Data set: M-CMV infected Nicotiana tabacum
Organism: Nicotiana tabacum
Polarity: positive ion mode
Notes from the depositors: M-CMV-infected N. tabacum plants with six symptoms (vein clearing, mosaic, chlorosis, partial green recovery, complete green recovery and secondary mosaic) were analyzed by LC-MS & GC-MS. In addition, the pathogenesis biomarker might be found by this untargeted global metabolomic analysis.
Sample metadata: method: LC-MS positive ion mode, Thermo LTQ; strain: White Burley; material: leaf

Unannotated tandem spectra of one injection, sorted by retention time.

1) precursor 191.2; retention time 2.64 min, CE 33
(117.9; 10) / (119.0; 8) / (130.2; 20) / (155.1; 8) / (158.9; 6) / (160.1; 5) / (161.0; 36) / (172.2; 68) / (173.1; 100) / (174.0; 13) / (190.9; 4).

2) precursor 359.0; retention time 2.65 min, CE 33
(190.1; 21) / (191.1; 100).

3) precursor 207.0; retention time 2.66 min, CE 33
(76.1; 9) / (149.1; 5) / (171.0; 14) / (172.2; 10) / (173.9; 41) / (174.9; 11) / (176.4; 9) / (188.1; 58) / (189.1; 100) / (190.2; 10) / (192.0; 7) / (207.1; 8).

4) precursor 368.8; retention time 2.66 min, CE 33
(110.0; 6) / (185.1; 100).

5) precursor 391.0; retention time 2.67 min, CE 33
(207.1; 100).

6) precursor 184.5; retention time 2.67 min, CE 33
(109.1; 12) / (110.1; 100) / (167.0; 41).

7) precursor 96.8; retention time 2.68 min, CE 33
(69.0; 1) / (79.0; 1) / (96.8; 100).

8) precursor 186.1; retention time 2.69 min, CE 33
(110.0; 100) / (110.9; 6) / (156.9; 4) / (166.9; 41) / (167.9; 6).

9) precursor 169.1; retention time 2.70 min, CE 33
(150.0; 30) / (151.0; 100).

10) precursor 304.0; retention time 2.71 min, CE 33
(199.0; 20) / (286.3; 35) / (287.0; 100).

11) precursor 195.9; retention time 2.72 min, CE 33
(163.0; 12) / (163.9; 100) / (177.1; 5) / (181.7; 5).

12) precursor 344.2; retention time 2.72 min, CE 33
(327.2; 100).
